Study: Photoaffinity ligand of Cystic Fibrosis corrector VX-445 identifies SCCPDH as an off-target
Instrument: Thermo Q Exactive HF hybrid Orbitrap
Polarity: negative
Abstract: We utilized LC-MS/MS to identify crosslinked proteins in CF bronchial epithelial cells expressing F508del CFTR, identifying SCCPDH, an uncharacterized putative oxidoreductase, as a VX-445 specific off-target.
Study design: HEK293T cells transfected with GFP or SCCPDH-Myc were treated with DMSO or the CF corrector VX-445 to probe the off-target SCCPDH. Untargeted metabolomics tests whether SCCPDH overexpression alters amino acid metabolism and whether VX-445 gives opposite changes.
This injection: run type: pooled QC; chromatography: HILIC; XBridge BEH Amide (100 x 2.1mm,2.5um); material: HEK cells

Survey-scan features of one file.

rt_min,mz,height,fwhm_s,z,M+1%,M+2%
8.70,198.918,2.8e4,34,-,-,-
8.71,411.022,7.8e4,6,1,12,-
8.71,134.894,4.2e4,2,-,-,-
8.71,434.865,4.0e4,12,-,-,-
8.72,174.956,9.4e4,4,-,-,-
8.73,313.045,1.9e5,6,1,9,-
8.74,152.002,3.7e4,6,-,-,-
8.74,133.014,2.3e5,7,-,-,-
8.75,133.014,2.4e5,2,-,-,-
8.76,275.089,5.8e4,5,1,14,-
8.76,132.867,3.3e4,3,-,-,-
8.78,211.001,4.1e4,9,-,-,-
8.78,100.933,2.5e5,2,-,-,-
8.78,134.894,4.8e4,2,-,-,-
8.79,174.956,1.0e5,3,-,-,-
8.79,106.041,8.6e4,1,-,-,-
8.79,326.989,6.7e4,6,-,-,-
8.80,229.012,2.4e5,6,-,-,-
8.81,100.933,1.9e5,3,-,-,-
8.81,133.014,2.4e5,8,-,-,-
8.81,219.062,5.3e4,5,1,8,-
8.82,318.077,2.7e4,6,-,-,-
8.84,293.939,1.3e5,6,-,-,-
8.85,289.982,6.1e4,5,-,-,-
8.85,441.892,2.9e4,6,-,-,-
8.85,100.933,2.8e5,2,-,-,-
8.86,144.923,1.1e5,3,-,-,-
8.86,134.894,4.5e4,2,-,-,-
8.86,343.915,4.0e4,6,-,-,-
8.86,101.934,3.5e4,3,-,-,-
8.86,216.854,2.8e4,2,-,-,-
8.88,246.073,5.9e4,6,1,10,-
8.90,112.985,2.0e5,13,-,-,-
8.91,174.956,1.2e5,7,-,-,-
8.92,112.985,2.2e5,3,-,-,-
8.92,426.013,4.0e4,6,-,-,-
8.92,321.131,9.5e4,6,1,13,-
8.92,273.038,6.6e4,12,-,-,-
8.92,419.108,2.8e4,6,-,-,-
8.93,253.050,3.1e4,5,-,-,-
8.94,115.920,1.2e5,3,-,-,-
8.94,134.894,5.0e4,2,-,-,-
8.94,101.934,3.2e4,3,-,-,-
8.97,174.956,1.2e5,3,-,-,-
8.97,112.985,2.1e5,2,-,-,-
8.98,133.014,2.1e5,4,-,-,-
8.99,194.946,1.2e5,11,-,-,-
8.99,174.040,4.7e4,13,-,-,-
9.00,398.026,7.6e4,7,1,10,-
9.01,174.956,1.3e5,5,-,-,-
9.04,134.894,4.0e4,2,-,-,-
9.04,101.933,3.1e4,3,-,-,-
9.05,405.092,1.6e5,6,-,-,-
9.08,91.030,2.9e4,28,-,-,-
9.08,112.985,2.1e5,8,-,-,-
9.09,194.946,1.3e5,3,-,-,-
9.09,195.051,1.0e5,10,-,-,-
9.09,106.040,7.4e4,1,-,-,-
9.11,100.933,2.7e5,2,-,-,-
9.11,195.051,1.1e5,1,-,-,-
9.11,252.039,5.3e4,8,-,-,-
9.12,99.926,5.3e4,4,-,-,-
9.12,134.894,3.9e4,2,-,-,-
9.13,467.035,2.8e4,7,-,-,-
9.13,195.051,1.2e5,2,-,-,-
9.13,93.046,3.3e4,8,-,-,-
9.13,131.082,2.0e5,6,1,6,-
9.13,112.985,1.9e5,2,-,-,-
9.13,155.065,6.7e4,8,1,8,-
9.13,391.041,2.8e4,6,-,-,-
9.13,271.082,2.8e4,6,-,-,-
9.14,210.028,7.7e4,9,-,-,-
9.15,174.956,1.4e5,6,-,-,-
9.17,229.046,5.7e4,5,1,11,-
9.17,247.057,1.8e5,6,1,8,-
9.18,93.009,2.7e4,154,-,-,-
9.19,450.173,5.9e4,5,1,23,-
9.19,280.104,3.3e4,5,-,-,-
9.19,194.946,1.4e5,9,-,-,-
9.20,134.894,3.4e4,2,-,-,-
9.20,231.027,5.2e4,6,-,-,-
9.21,195.051,8.4e4,6,-,-,-
9.26,322.045,2.2e5,7,-,-,-
9.27,420.022,4.6e4,7,-,-,-
9.27,194.946,1.3e5,3,-,-,-
9.27,241.012,1.2e5,5,1,7,-
9.27,460.028,5.7e4,6,-,-,-
9.31,191.019,1.6e5,22,-,-,-
9.31,422.088,9.1e4,6,1,16,-
9.33,135.029,3.8e4,7,-,-,-
9.34,194.946,1.6e5,3,-,-,-
9.34,213.086,3.0e4,6,-,-,-
9.34,378.982,2.8e4,18,-,-,-
9.34,154.062,2.6e5,5,-,-,-
9.34,117.928,5.4e4,5,1,8,-
9.35,118.918,3.9e4,3,-,-,-
9.35,112.985,2.2e5,15,-,-,-
9.35,357.000,8.4e4,27,-,-,-
9.35,336.888,3.8e4,32,-,-,-
9.36,195.051,2.2e5,5,-,-,-
9.36,115.003,3.9e4,10,-,-,-
9.38,194.946,1.3e5,2,-,-,-
9.38,195.051,2.0e5,4,-,-,-
9.38,225.099,4.6e4,6,-,-,-
9.38,171.006,1.3e5,6,-,-,-
9.39,191.019,1.7e5,7,-,-,-
9.40,392.013,3.2e4,5,1,23,-
9.41,112.985,2.1e5,5,-,-,-
9.43,187.941,4.2e4,73,-,-,-
9.43,131.082,5.6e4,6,-,-,-
9.44,371.015,4.6e4,6,-,-,-
9.45,231.932,1.5e5,89,-,-,-
9.47,100.933,2.1e5,3,-,-,-
9.47,144.923,7.4e4,3,-,-,-
9.48,334.126,4.1e4,5,-,-,-
9.48,91.030,2.8e4,27,-,-,-
9.52,106.041,9.0e4,1,-,-,-
9.52,258.039,2.2e5,5,-,-,-
9.53,134.894,3.0e4,2,-,-,-
9.59,194.946,1.5e5,13,-,-,-
9.60,549.168,4.4e4,5,1,21,-
9.62,115.920,8.5e4,3,-,-,-
9.62,134.894,3.4e4,3,-,-,-
9.63,784.153,3.1e4,7,1,38,-
9.64,387.011,2.9e4,11,-,-,-
9.65,348.001,1.5e5,5,1,10,-
9.65,289.033,1.4e5,11,-,-,-
9.67,132.867,3.9e4,4,-,-,-
9.68,194.946,1.5e5,18,-,-,-
9.70,134.894,2.7e4,3,-,-,-
9.73,134.046,9.0e4,4,-,-,-
9.76,112.985,2.2e5,10,-,-,-
9.76,133.014,1.6e5,27,-,-,-
9.76,343.091,5.2e4,7,1,9,-
9.77,134.047,1.4e5,9,-,-,-
9.78,342.088,2.5e5,8,-,-,-
9.81,112.985,2.1e5,17,-,-,-
9.81,95.025,3.4e4,124,-,-,-
9.84,347.003,4.8e4,5,1,12,39
9.84,115.920,8.8e4,4,-,-,-
9.87,89.024,2.5e5,2,-,-,-
9.88,275.125,2.3e5,6,1,12,-
9.90,373.102,3.4e4,6,-,-,-
9.92,261.109,9.1e4,6,-,-,-
9.93,449.153,4.8e4,5,-,-,-
9.93,192.928,5.4e4,22,-,-,-
9.94,354.062,2.6e5,5,1,9,4
9.94,146.923,5.4e4,9,-,-,-
9.95,195.051,1.2e5,32,-,-,-
9.95,782.063,2.9e4,6,-,-,-
9.95,112.936,8.9e4,2,-,-,-
9.97,116.928,2.6e5,4,-,-,-
9.97,115.920,8.4e4,3,-,-,-
9.97,144.923,7.3e4,3,-,-,-
9.97,711.093,3.6e4,4,2,58,-
9.98,100.933,2.0e5,2,-,-,-
9.98,662.605,4.4e4,4,-,-,-
9.98,730.092,4.3e4,6,1,30,-
9.98,101.933,2.8e4,4,-,-,-
9.98,760.081,1.9e5,6,-,-,-
9.99,377.114,2.4e5,7,1,13,-
9.99,112.936,1.2e5,4,-,-,-
9.99,146.923,5.4e4,4,-,-,-
9.99,73.569,7.4e4,6,-,-,-
9.99,761.085,4.8e4,6,1,28,-
9.99,91.931,2.7e4,14,-,-,-
10.00,193.926,8.9e4,16,-,-,-
10.01,174.956,2.1e5,4,-,-,-
10.02,149.936,8.9e4,7,-,-,-
10.02,290.968,3.3e4,5,-,-,-
10.03,195.051,1.7e5,6,-,-,-
10.03,884.172,8.4e4,5,1,34,-
10.03,134.027,4.3e4,6,-,-,-
10.03,191.019,1.9e5,6,-,-,-
10.03,319.043,7.4e4,6,-,-,-
10.04,133.013,1.8e5,3,-,-,-
10.04,146.923,4.6e4,12,-,-,-
10.04,147.921,3.0e4,13,-,-,-
10.04,443.128,3.9e4,4,1,17,-
10.04,323.983,3.0e4,7,-,-,-
10.05,100.933,1.7e5,2,-,-,-
10.05,320.986,3.4e4,5,-,-,-
10.05,481.090,3.0e4,4,-,-,-
10.05,258.985,2.9e4,4,-,-,-
10.05,174.955,2.1e5,2,-,-,-
10.06,191.019,1.9e5,2,1,7,-
10.06,133.014,1.5e5,8,-,-,-
10.06,116.928,2.4e5,4,-,-,-
10.07,149.936,8.0e4,11,-,-,-
10.07,243.042,6.9e4,8,-,-,-
10.07,357.000,5.0e4,9,-,-,-
10.08,174.956,2.2e5,6,-,-,-
10.08,92.996,4.4e4,13,-,-,-
10.08,341.019,4.1e4,8,-,-,-
10.10,90.010,6.0e4,123,-,-,-
10.11,106.041,5.6e4,3,-,-,-
10.11,158.978,5.3e4,25,-,-,-
10.13,116.928,2.7e5,3,-,-,-
10.13,100.933,1.6e5,8,-,-,-
10.14,116.928,2.7e5,3,-,-,-
10.15,195.051,8.7e4,8,-,-,-
10.17,174.956,2.2e5,4,-,-,-
10.18,314.906,2.7e4,11,-,-,-
10.19,164.956,3.4e4,12,-,-,-
10.20,132.867,3.0e4,6,-,-,-
10.20,533.106,5.0e4,6,1,19,-
10.21,116.928,2.3e5,4,-,-,-
10.23,116.928,2.8e5,1,-,-,-
10.24,338.067,7.7e4,5,1,12,-
10.24,216.928,4.0e4,11,-,-,-
10.26,174.956,2.3e5,4,-,-,-
10.26,112.985,2.0e5,14,-,-,-
10.28,613.141,2.2e5,4,1,22,6
10.28,96.960,9.5e4,2,-,-,-
10.29,160.975,9.0e4,1,-,-,-
10.29,164.944,3.6e4,1,-,-,-
10.30,100.933,1.6e5,4,-,-,-
10.30,115.920,8.1e4,2,-,-,-
10.30,112.985,1.7e5,7,-,-,-
10.30,173.926,4.1e4,1,-,-,-
10.32,132.980,8.9e4,2,-,-,-
10.32,392.906,3.3e4,5,-,-,-
10.32,226.966,4.9e4,9,-,-,-
10.33,558.065,6.6e4,8,-,-,-
10.33,306.910,2.8e4,7,-,-,-
10.33,158.974,4.6e4,2,-,-,-
10.33,225.897,3.1e4,3,-,-,-
10.34,132.980,1.2e5,1,-,-,-
10.34,207.931,4.2e4,4,-,-,-
10.34,291.947,4.1e4,3,-,-,-
10.34,160.982,1.5e5,2,-,-,-
10.34,289.949,1.3e5,4,-,-,-
10.35,235.926,1.6e5,5,-,-,-
10.35,116.985,9.5e4,2,-,-,-
10.35,262.930,7.8e4,4,1,24,60
10.35,503.919,3.1e4,3,-,-,-
10.35,159.981,2.7e5,1,-,-,-
10.35,500.920,1.3e5,4,1,49,44
10.35,175.968,4.8e4,6,1,16,18
10.35,616.899,2.8e4,3,1,58,-
10.35,742.802,2.8e4,3,2,82,-
10.35,174.956,2.6e5,5,-,-,-
10.35,276.954,6.1e4,6,-,-,-
10.35,288.937,6.0e4,7,1,18,-
10.35,307.907,5.0e4,6,-,-,-
10.35,120.954,4.0e4,9,-,-,-
10.35,290.950,3.2e4,4,-,-,-
10.35,146.923,3.1e4,4,-,-,-
10.35,614.901,2.8e4,3,-,-,-
10.36,210.950,1.4e5,11,1,14,19
10.36,164.944,1.1e5,10,-,-,-
10.36,304.909,4.1e4,6,-,-,-
10.36,89.024,2.6e5,2,-,-,-
10.36,164.934,1.3e5,1,-,-,-
10.36,192.939,4.4e4,8,1,14,-
10.37,131.984,1.4e5,5,-,-,-
10.37,148.949,5.5e4,9,-,-,-
10.37,244.964,3.6e4,7,-,-,-
10.37,278.925,8.3e4,7,1,22,-
10.38,275.957,8.1e4,7,-,-,-
10.38,86.994,6.8e4,4,-,-,-
10.38,161.979,6.5e4,7,-,-,-
10.38,132.980,1.6e5,7,-,-,-
10.38,173.926,1.4e5,8,-,-,-
10.38,102.988,7.8e4,9,-,-,-
10.38,789.033,3.6e4,4,-,-,-
10.39,370.508,6.6e4,4,2,42,-
10.39,404.496,5.6e4,4,1,42,-
10.39,99.926,5.6e4,4,-,-,-
10.39,115.920,1.0e5,5,-,-,-
10.39,617.562,8.6e4,4,2,48,-
10.39,129.936,8.3e4,7,-,-,-
10.39,392.896,6.1e4,5,-,-,-
10.40,98.956,2.5e5,2,-,-,-
10.40,144.923,1.2e5,3,-,-,-
10.40,788.032,5.7e4,6,-,-,-
10.40,117.928,5.7e4,4,-,-,-
10.40,194.927,5.0e4,1,-,-,-
10.40,101.933,4.2e4,8,-,-,-
10.40,132.923,3.5e4,2,-,-,-
10.40,262.912,2.8e4,7,-,-,-
10.40,608.081,2.1e5,6,1,18,-
10.40,210.940,2.0e5,5,-,-,-
10.40,336.521,1.9e5,5,2,33,-
10.40,506.876,2.9e4,2,-,-,-
10.40,404.997,2.7e4,3,-,-,-
10.41,278.915,2.1e5,4,1,25,30
10.41,393.511,7.6e4,5,2,48,-
10.41,86.994,7.0e4,4,-,-,-
10.41,158.981,5.7e4,4,-,-,-
10.41,726.012,4.1e4,4,-,-,-
10.41,427.499,3.0e4,4,2,72,-
10.41,430.477,2.8e4,4,-,-,-
10.41,617.060,1.3e5,4,1,32,-
10.41,136.939,9.8e4,4,-,-,-
10.41,158.974,8.3e4,7,-,-,-
10.41,262.902,5.8e4,4,-,-,-
10.41,212.938,3.3e4,4,-,-,-
10.41,666.045,2.8e4,3,2,89,-
10.42,98.956,2.5e5,4,-,-,-
10.42,166.932,9.8e4,5,-,-,-
10.42,120.944,5.2e4,4,-,-,-
10.42,704.043,4.1e4,5,-,-,-
10.42,396.489,4.8e4,5,-,-,-
10.42,194.927,7.4e4,2,-,-,-
10.42,97.959,5.3e4,5,-,-,-
10.42,211.941,3.0e4,4,-,-,-
10.43,112.985,1.5e5,2,-,-,-
10.43,165.935,7.7e4,3,-,-,-
10.44,158.982,6.0e4,4,-,-,-
10.44,606.105,2.8e4,4,-,-,-
10.45,78.959,2.1e5,2,-,-,-
10.45,349.054,3.0e4,7,-,-,-
10.46,112.985,1.6e5,3,-,-,-
10.47,100.933,2.4e5,3,-,-,-
10.48,248.078,3.6e4,17,-,-,-
10.49,98.956,1.1e5,3,-,-,-
10.49,106.041,6.0e4,1,-,-,-
10.49,158.975,6.0e4,2,-,-,-
10.49,116.928,2.0e5,2,-,-,-
10.51,112.985,1.6e5,4,-,-,-
10.55,174.956,2.3e5,10,-,-,-
10.56,116.928,2.8e5,4,-,-,-
10.56,100.933,1.6e5,3,-,-,-
10.56,144.923,6.7e4,2,-,-,-
10.56,134.894,2.7e4,3,-,-,-
10.57,259.023,2.2e5,7,1,6,2
10.59,174.956,2.5e5,3,-,-,-
10.61,174.956,2.6e5,1,-,-,-
10.61,107.025,4.3e4,3,-,-,-
10.62,112.985,1.8e5,4,-,-,-
10.63,159.979,6.0e4,7,-,-,-
10.63,78.959,2.2e5,6,-,-,-
10.64,100.933,1.3e5,2,-,-,-
10.64,90.010,5.3e4,4,-,-,-
10.65,116.928,2.6e5,4,-,-,-
10.65,112.985,1.8e5,2,-,-,-
10.66,100.933,1.1e5,2,-,-,-
10.67,160.976,4.7e4,2,-,-,-
10.68,91.030,2.9e4,5,-,-,-
10.68,95.025,3.3e4,52,-,-,-
10.70,112.985,1.8e5,1,-,-,-
10.71,89.024,2.4e5,4,-,-,-
10.71,191.019,8.3e4,4,-,-,-
10.71,194.946,4.1e4,8,-,-,-
10.71,116.928,1.7e5,1,-,-,-
10.71,100.933,6.6e4,4,-,-,-
10.72,112.985,1.9e5,2,-,-,-
10.73,104.025,3.9e4,53,-,-,-
10.74,587.031,4.6e4,8,-,-,-
10.76,112.985,1.8e5,2,-,-,-
10.76,425.081,1.0e5,6,1,13,9
10.77,100.933,1.5e5,3,-,-,-
10.77,196.895,7.0e4,8,-,-,-
10.77,144.923,5.6e4,3,-,-,-
10.78,191.019,1.3e5,6,-,-,-
10.78,90.010,5.5e4,7,-,-,-
10.79,231.932,6.5e4,25,-,-,-
10.79,350.103,3.3e4,6,-,-,-
10.80,89.024,2.5e5,3,-,-,-
10.80,78.959,2.3e5,11,-,-,-
10.81,96.960,1.2e5,4,-,-,-
10.83,89.024,2.4e5,5,-,-,-
10.84,107.025,4.7e4,32,-,-,-
10.84,132.867,3.6e4,11,-,-,-
10.85,112.985,1.9e5,6,-,-,-
10.85,134.047,5.7e4,9,-,-,-
10.85,216.928,2.9e4,22,-,-,-
10.85,536.070,2.9e4,6,1,20,-
10.91,353.005,6.7e4,6,1,10,-
10.91,194.946,5.0e4,21,-,-,-
10.91,164.956,2.9e4,31,-,-,-
10.93,112.985,1.9e5,15,-,-,-
10.93,588.076,1.5e5,6,-,-,-
10.93,195.051,4.4e4,29,-,-,-
10.94,89.024,2.3e5,3,-,-,-
10.94,158.978,1.3e5,9,-,-,-
10.95,133.014,4.2e4,25,-,-,-
10.96,191.019,2.4e5,9,-,-,-
10.96,633.128,4.2e4,6,1,26,-
10.96,709.124,3.5e4,6,-,-,-
10.99,89.024,2.3e5,7,-,-,-
11.00,100.933,1.2e5,1,-,-,-
11.00,402.995,6.6e4,40,1,12,-
11.00,115.920,6.0e4,3,-,-,-
11.00,144.923,4.8e4,3,-,-,-
11.00,134.047,6.3e4,34,-,-,-
11.03,426.023,1.8e5,57,-,-,-
11.04,146.961,7.0e4,13,-,-,-
11.07,146.961,1.3e5,1,-,-,-
11.07,90.010,6.0e4,4,-,-,-
11.07,175.959,5.8e4,2,-,-,-
11.07,178.949,4.0e4,2,-,-,-
11.09,146.961,2.7e5,2,-,-,-
11.10,178.949,6.4e4,1,-,-,-
11.11,175.959,1.2e5,2,-,-,-
11.11,118.966,7.3e4,3,-,-,-
11.11,174.951,2.9e4,2,-,-,-
11.11,174.951,3.3e4,4,-,-,-
11.12,89.024,2.3e5,4,-,-,-
